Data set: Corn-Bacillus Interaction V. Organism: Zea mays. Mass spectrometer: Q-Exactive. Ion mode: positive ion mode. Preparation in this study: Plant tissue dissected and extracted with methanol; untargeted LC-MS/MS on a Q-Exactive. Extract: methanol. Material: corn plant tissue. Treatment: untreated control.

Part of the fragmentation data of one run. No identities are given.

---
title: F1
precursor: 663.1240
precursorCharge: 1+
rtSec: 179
masses: [85.029,118.088,140.070,299.054,369.028,385.031,387.040,397.024,471.061,519.123]
heights: [30,30,23,73,81,29,100,21,52,26]

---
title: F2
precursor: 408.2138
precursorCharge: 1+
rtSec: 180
masses: [81.045,85.029,95.061,298.159,300.177,330.181,331.189,332.197,376.187,377.191]
heights: [5,10,5,5,11,60,12,28,100,31]

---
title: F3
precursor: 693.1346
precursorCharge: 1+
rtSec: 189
masses: [385.023,386.026,401.018,403.034,404.038,419.029,421.046,441.057,469.047,487.067]
heights: [55,11,32,100,24,15,14,9,15,9]

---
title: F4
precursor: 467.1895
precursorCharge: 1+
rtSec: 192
masses: [85.029,121.067,156.965,261.151,271.194,305.136,306.139,307.152,354.143,467.188]
heights: [3,9,2,12,3,100,20,13,2,37]

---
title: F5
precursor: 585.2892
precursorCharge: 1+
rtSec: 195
masses: [76.023,85.029,102.896,118.031,137.062,140.070,160.055,194.047,457.213,585.289]
heights: [2,2,2,2,8,2,2,4,3,100]

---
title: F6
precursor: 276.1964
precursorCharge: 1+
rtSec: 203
masses: [97.066,105.071,176.146,179.107,181.086,192.066,213.926,216.140,258.147,276.199]
heights: [6,5,23,5,5,9,6,5,32,100]

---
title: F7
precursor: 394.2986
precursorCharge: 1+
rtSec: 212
masses: [154.087,166.087,168.102,252.161,254.175,307.227,350.269,376.286,377.290,394.301]
heights: [14,39,100,12,30,26,18,54,15,46]

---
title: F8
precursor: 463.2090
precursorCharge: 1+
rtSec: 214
masses: [81.071,111.044,137.060,231.175,249.185,277.180,278.183,295.190,351.217,352.221]
heights: [13,20,100,20,20,77,14,27,37,12]

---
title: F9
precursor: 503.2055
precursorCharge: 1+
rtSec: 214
masses: [134.984,137.061,147.118,201.167,203.183,335.188,391.209,392.214,457.160,503.213]
heights: [9,5,5,10,11,9,100,24,10,27]

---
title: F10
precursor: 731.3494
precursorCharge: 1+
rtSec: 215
masses: [103.876,184.076,202.193,283.825,421.138,457.206,471.224,569.293,570.303,731.347]
heights: [1,2,1,2,2,2,4,14,2,100]

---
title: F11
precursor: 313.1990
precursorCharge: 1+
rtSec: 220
masses: [122.060,193.123,248.902,250.144,264.159,265.163,271.151,282.170,283.173,313.198]
heights: [5,17,5,34,94,10,8,70,11,100]

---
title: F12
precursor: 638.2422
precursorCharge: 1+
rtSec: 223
masses: [96.019,97.027,113.021,157.049,169.048,200.032,265.141,379.088,380.094,430.191]
heights: [13,9,16,11,19,39,38,100,53,13]

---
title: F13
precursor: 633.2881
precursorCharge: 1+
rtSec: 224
masses: [81.035,145.063,166.050,167.056,175.114,193.122,194.045,195.051,212.056,225.149]
heights: [12,19,68,11,12,59,100,13,61,39]

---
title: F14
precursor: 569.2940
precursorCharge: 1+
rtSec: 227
masses: [85.029,129.056,283.065,299.060,323.060,379.090,395.083,407.248,471.230,569.294]
heights: [22,5,6,7,3,3,4,3,3,100]

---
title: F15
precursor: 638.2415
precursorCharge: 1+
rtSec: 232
masses: [255.033,294.045,312.050,330.061,331.159,349.169,365.154,383.162,509.204,638.244]
heights: [15,18,90,21,17,33,15,16,17,100]

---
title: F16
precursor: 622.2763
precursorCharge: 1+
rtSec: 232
masses: [221.057,278.075,349.182,350.190,475.221,493.235,494.238,495.245,605.278,622.277]
heights: [9,19,30,9,11,97,27,7,7,100]

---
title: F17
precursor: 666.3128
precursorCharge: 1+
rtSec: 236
masses: [85.029,133.103,150.055,154.052,166.050,167.054,178.050,194.045,195.055,275.200]
heights: [11,12,14,34,100,16,70,27,17,16]

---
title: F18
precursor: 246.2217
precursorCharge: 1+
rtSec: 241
masses: [118.067,124.087,148.089,155.056,174.081,176.143,177.147,183.088,229.162,246.222]
heights: [1,16,1,1,1,16,2,2,1,100]

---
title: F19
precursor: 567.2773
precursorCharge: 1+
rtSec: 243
masses: [85.029,95.087,140.069,185.043,194.047,198.977,331.103,405.230,439.699,567.278]
heights: [2,1,2,2,2,2,2,3,1,100]

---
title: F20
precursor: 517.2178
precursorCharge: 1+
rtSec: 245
masses: [134.982,137.060,201.127,277.179,349.199,405.225,406.229,407.231,423.235,517.217]
heights: [5,8,4,4,10,100,33,3,4,22]

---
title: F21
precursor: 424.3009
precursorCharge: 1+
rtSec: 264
masses: [121.063,168.102,236.165,268.191,269.194,272.200,283.085,304.226,379.179,424.307]
heights: [9,6,3,100,20,4,4,10,5,66]

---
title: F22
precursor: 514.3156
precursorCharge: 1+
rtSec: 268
masses: [81.071,93.071,113.000,179.144,187.037,329.246,358.158,358.199,359.202,403.288]
heights: [5,5,17,6,6,11,5,100,24,12]

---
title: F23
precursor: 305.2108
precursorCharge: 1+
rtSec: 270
masses: [79.055,81.070,95.086,107.086,113.060,119.086,125.096,135.082,159.081,289.179]
heights: [54,84,62,52,82,67,45,59,71,100]

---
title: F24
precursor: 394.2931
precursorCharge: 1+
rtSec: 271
masses: [93.071,95.050,105.071,135.118,268.164,268.190,269.194,350.306,351.309]
heights: [2,2,5,2,5,100,16,36,12]

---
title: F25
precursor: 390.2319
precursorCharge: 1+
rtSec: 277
masses: [121.065,149.023,167.034,193.123,269.106,331.157,349.169,358.200,385.155,390.233]
heights: [13,100,10,8,12,7,17,6,6,35]

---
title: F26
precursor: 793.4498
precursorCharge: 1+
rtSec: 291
masses: [379.246,380.249,437.193,438.197,439.199]
heights: [13,3,100,31,4]

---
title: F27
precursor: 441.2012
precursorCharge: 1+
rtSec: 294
masses: [134.982,209.118,255.076,286.242,329.208,330.212,347.179,347.219,348.223,441.201]
heights: [28,3,4,2,42,10,3,53,12,100]

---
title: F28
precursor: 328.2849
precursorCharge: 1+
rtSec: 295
masses: [75.064,81.070,93.070,95.086,107.086,109.101,121.101,135.117,268.263,328.287]
heights: [45,74,47,77,41,41,64,40,100,88]

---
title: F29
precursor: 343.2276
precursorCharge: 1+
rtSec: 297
masses: [81.070,93.070,95.049,95.085,105.070,107.086,145.101,151.075,163.112,343.232]
heights: [34,60,58,59,59,57,100,52,58,59]

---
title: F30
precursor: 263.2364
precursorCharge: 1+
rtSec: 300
masses: [79.054,81.070,93.070,95.086,107.086,109.101,121.101,123.117,133.101,245.226]
heights: [30,97,44,100,40,66,53,38,28,55]

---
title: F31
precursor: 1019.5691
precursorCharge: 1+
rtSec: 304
masses: [195.003,311.257,505.253,506.257,537.303,538.306,539.309]
heights: [33,4,9,2,100,34,4]

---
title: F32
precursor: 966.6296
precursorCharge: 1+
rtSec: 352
masses: [203.107,219.102,219.174,259.169,260.172]
heights: [13,4,4,100,18]

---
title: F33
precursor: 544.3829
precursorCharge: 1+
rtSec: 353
masses: [121.065,137.060,165.055,183.065,184.069,185.081,201.076,225.076,227.092,243.086]
heights: [7,27,24,100,9,18,7,8,7,15]

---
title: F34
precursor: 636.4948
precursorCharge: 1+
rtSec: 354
masses: [205.170,251.139,262.180,271.180,289.191,317.186,318.189,335.196,336.199,577.458]
heights: [20,14,12,9,33,57,12,100,23,7]

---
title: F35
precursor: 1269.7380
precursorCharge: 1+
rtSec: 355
masses: [461.232,547.270,548.273,607.292,608.295,609.297]
heights: [3,20,8,100,41,4]

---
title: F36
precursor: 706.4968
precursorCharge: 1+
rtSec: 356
masses: [383.141,439.203,440.207,495.266,496.269,551.329,552.332,607.391,608.395,663.454]
heights: [28,54,12,100,25,44,13,35,12,24]

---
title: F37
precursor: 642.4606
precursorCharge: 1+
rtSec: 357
masses: [201.128,217.123,219.138,235.133,236.137,245.117,263.127,280.154,281.138,282.141]
heights: [4,12,4,24,5,4,17,6,100,19]

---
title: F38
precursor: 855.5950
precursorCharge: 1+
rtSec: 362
masses: [286.180,296.164,314.174,332.185,342.170,360.181,378.191,379.195,434.254,452.264]
heights: [12,15,41,44,14,36,100,25,15,14]

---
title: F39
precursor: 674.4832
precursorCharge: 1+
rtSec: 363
masses: [165.091,175.075,193.086,211.097,221.081,239.091,240.095,257.102,258.105,313.164]
heights: [6,6,34,9,28,100,14,56,8,24]

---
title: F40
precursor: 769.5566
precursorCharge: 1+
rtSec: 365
masses: [242.154,260.164,270.148,288.159,306.169,316.154,334.165,352.176,353.179,408.238]
heights: [34,26,30,45,33,25,96,100,22,35]

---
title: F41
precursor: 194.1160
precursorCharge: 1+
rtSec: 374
masses: [89.056,89.061,107.050,135.044,136.048,136.089,150.056,153.115,194.117]
heights: [1,4,4,54,8,4,1,1,100]

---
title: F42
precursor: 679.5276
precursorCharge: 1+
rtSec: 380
masses: [251.139,279.134,297.144,335.196,391.259,392.262,409.270,465.332,521.394,679.526]
heights: [25,72,19,56,100,25,38,26,25,25]

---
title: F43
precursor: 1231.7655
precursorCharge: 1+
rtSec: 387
masses: [219.174,220.182,259.169,260.173,261.180,369.211,1118.660,1157.695,1158.701,1198.784]
heights: [100,16,51,49,22,17,13,34,34,15]

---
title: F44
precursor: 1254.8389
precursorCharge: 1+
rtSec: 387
masses: [163.039,163.114,203.107,204.113,217.162,219.102,219.174,259.144,259.169,260.173]
heights: [12,5,17,4,3,23,22,5,100,20]

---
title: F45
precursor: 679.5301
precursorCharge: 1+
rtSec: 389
masses: [145.029,177.055,251.139,279.134,335.196,353.207,391.259,465.333,466.336,521.396]
heights: [27,100,25,91,65,45,90,82,29,33]

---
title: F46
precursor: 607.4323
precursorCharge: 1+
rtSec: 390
masses: [81.071,123.834,125.997,268.196,329.209,330.215,547.282,548.286,607.434]
heights: [2,2,2,3,30,4,10,4,100]

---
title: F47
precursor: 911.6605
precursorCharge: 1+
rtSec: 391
masses: [296.164,314.174,315.179,332.186,342.171,360.181,378.191,379.195,396.202,438.213]
heights: [12,28,6,24,12,25,100,23,20,7]

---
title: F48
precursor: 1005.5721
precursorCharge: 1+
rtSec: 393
masses: [97.029,405.145,519.303,659.375,660.375,681.346,682.363,937.586,938.590,939.611]
heights: [5,10,8,11,8,20,9,100,77,14]

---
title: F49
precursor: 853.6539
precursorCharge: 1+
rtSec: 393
masses: [288.159,306.169,316.153,334.165,335.167,352.176,353.179,408.165,576.196,577.198]
heights: [17,18,18,60,18,69,24,20,100,20]

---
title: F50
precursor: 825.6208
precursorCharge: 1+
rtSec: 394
masses: [242.154,260.164,270.149,288.159,306.170,316.154,334.165,335.168,352.176,353.179]
heights: [16,14,17,27,24,16,74,15,100,22]

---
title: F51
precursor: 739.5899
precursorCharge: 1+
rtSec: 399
masses: [216.138,234.149,244.133,262.144,272.128,280.154,290.138,308.149,309.152,326.160]
heights: [14,11,22,12,6,8,17,100,19,11]

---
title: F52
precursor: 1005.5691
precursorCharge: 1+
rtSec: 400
masses: [95.086,405.143,659.370,681.346,682.360,775.548,937.587,938.590,939.605,951.096]
heights: [4,4,17,22,5,4,100,67,15,4]

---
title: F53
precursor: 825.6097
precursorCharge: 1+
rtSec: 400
masses: [242.154,270.148,288.159,306.170,316.154,334.165,352.176,353.180,394.186,477.318]
heights: [21,30,35,16,26,88,100,19,21,17]

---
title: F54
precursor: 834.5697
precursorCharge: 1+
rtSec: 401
masses: [87.045,89.061,102.069,117.091,124.082,133.087,208.100,254.102,403.223,834.572]
heights: [17,25,19,31,16,17,18,26,42,100]

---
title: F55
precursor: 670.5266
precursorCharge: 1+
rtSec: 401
masses: [80.055,102.069,165.055,183.067,193.049,211.060,212.066,213.076,229.074,268.191]
heights: [8,8,15,8,15,100,13,38,10,18]

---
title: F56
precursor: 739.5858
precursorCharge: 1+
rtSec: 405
masses: [216.139,218.154,234.149,244.133,262.144,280.154,290.138,308.149,309.152,575.427]
heights: [13,7,11,11,18,10,12,100,19,7]

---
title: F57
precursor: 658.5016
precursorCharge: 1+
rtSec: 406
masses: [153.091,227.092,297.206,322.126,416.241,434.251,435.255,546.376,547.379,658.502]
heights: [2,6,5,3,2,8,2,20,7,100]

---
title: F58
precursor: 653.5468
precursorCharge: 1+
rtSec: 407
masses: [163.112,165.127,190.123,192.138,218.118,236.128,264.123,265.126,282.133,283.137]
heights: [15,8,25,46,10,19,100,17,77,12]

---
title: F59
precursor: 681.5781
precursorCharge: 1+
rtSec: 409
masses: [163.114,190.123,192.138,225.079,236.131,264.123,265.126,282.133,283.137,447.355]
heights: [11,17,30,9,10,100,32,96,26,8]

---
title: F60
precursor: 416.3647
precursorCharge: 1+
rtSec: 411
masses: [122.073,150.068,151.075,152.080,164.083,177.091,191.107,192.110,205.122,416.365]
heights: [3,25,100,13,4,4,28,5,3,77]
